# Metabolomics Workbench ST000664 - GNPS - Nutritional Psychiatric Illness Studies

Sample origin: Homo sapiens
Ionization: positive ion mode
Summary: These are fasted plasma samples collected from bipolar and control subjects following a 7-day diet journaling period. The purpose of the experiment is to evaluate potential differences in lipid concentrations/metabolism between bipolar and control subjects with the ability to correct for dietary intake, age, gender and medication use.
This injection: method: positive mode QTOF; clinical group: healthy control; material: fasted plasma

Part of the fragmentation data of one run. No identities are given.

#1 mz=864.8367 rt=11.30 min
Product m/z	I
563.533	23
565.554	87
577.518	20
579.531	8
591.567	100
593.582	18
619.594	5
647.627	4
847.807	15

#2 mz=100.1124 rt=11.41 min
Product m/z	I
55.058	100
83.088	73
100.115	55

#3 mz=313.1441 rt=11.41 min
Product m/z	I
59.065	9
91.055	97
105.028	8
149.023	100
187.028	8
193.029	8
205.086	18
269.033	16
284.103	14
296.202	16

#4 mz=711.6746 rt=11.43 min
Product m/z	I
59.064	36
195.033	5
350.886	3
370.347	3
412.355	9
478.894	7
517.417	4
591.295	15
659.906	9
711.673	100

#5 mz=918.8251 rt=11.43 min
Product m/z	I
369.352	15
533.455	3
613.868	3
613.898	6
614.888	4
621.560	4
623.567	5
645.566	3
675.624	2
918.821	100

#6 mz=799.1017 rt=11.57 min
Product m/z	I
217.018	60
411.047	100
587.062	4
605.073	33
799.103	19

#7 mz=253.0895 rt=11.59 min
Product m/z	I
59.063	44
116.969	77
134.979	6
195.037	100
253.090	12

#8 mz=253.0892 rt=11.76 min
Product m/z	I
59.063	43
116.969	76
134.979	6
195.037	100
253.090	12

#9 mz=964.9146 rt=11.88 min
Product m/z	I
551.501	3
565.518	2
579.533	14
607.564	10
635.596	4
663.626	27
677.642	4
691.657	25
705.673	3
964.921	100

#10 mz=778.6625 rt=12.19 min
Product m/z	I
221.048	19
237.042	6
369.351	17
461.288	5
473.328	26
491.337	9
725.600	7
743.619	100
761.632	17
778.659	94

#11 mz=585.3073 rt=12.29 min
Product m/z	I
116.968	10
195.036	100
373.060	6
524.978	5
585.309	26

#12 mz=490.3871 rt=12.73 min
Product m/z	I
100.113	59
116.967	11
195.038	37
196.039	13
237.082	55
238.089	50
296.143	18
430.022	12
455.342	12
490.389	100

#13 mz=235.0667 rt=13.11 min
Product m/z	I
98.976	20
114.952	44
132.964	30
156.999	47
158.011	21
179.107	63
193.020	100
217.018	62
218.111	33
235.068	70

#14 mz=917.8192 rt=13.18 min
Product m/z	I
59.063	5
195.032	1
612.884	2
613.895	3
723.483	1
822.456	2
832.579	2
835.695	1
857.682	3
917.822	100

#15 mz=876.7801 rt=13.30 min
Product m/z	I
575.502	5
576.503	4
577.517	100
579.530	5
603.534	62

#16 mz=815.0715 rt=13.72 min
Product m/z	I
184.074	6
232.989	8
427.012	55
445.026	6
603.028	100
621.039	88
797.058	66
815.066	56

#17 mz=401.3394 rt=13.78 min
Product m/z	I
59.063	6
238.999	7
259.064	12
280.934	6
296.955	9
340.956	8
341.087	5
343.084	9
383.335	6
401.341	100

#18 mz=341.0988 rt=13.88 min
Product m/z	I
59.063	2
152.064	2
171.054	4
217.018	3
229.037	2
259.066	38
341.100	100

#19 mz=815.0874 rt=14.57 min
Product m/z	I
184.073	5
232.991	6
324.907	5
427.011	54
445.021	4
603.027	100
621.038	89
797.056	67

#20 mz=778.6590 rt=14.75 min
Product m/z	I
221.047	19
237.043	6
461.293	5
473.332	24
491.336	8
725.609	8
743.620	94
760.641	4
761.632	18
778.658	100

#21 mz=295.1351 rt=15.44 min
Product m/z	I
116.968	57
134.978	7
195.036	100
237.083	100

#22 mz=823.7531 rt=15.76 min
Product m/z	I
59.064	3
523.466	4
524.472	7
549.481	9
550.491	15
551.492	4
552.502	9
578.514	3
763.546	8
823.748	100

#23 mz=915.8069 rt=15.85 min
Product m/z	I
59.064	4
253.089	2
721.474	7
721.502	2
721.646	2
751.851	2
855.590	4
855.614	2
855.831	2
915.808	100

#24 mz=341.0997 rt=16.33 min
Product m/z	I
171.056	4
217.019	3
259.065	38
280.937	3
281.047	2
341.100	100

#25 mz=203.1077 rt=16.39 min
Product m/z	I
82.998	100
101.009	98
101.951	39
125.071	15
143.034	49
143.055	84
161.056	18
167.083	23
185.092	17
203.109	42

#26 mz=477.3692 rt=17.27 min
Product m/z	I
59.063	53
195.035	29
217.018	18
345.095	20
356.962	23
357.005	18
416.983	43
417.053	63
460.280	26
477.370	100

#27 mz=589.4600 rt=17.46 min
Product m/z	I
59.063	8
195.035	4
201.045	30
324.908	4
395.074	67
427.011	20
469.059	46
529.078	27
529.151	4
589.462	100

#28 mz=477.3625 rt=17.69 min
Product m/z	I
59.063	92
195.035	42
217.018	29
314.982	43
345.093	32
356.953	41
372.944	38
416.983	68
417.055	100
460.275	37

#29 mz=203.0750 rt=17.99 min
Product m/z	I
82.999	100
101.009	94
111.003	9
119.020	10
125.071	8
143.019	24
143.056	69
161.066	12
167.081	14
203.074	11

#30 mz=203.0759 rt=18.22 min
Product m/z	I
82.999	97
101.009	100
101.976	11
111.005	8
119.018	10
143.020	19
143.056	77
161.064	16
167.081	7
185.091	6
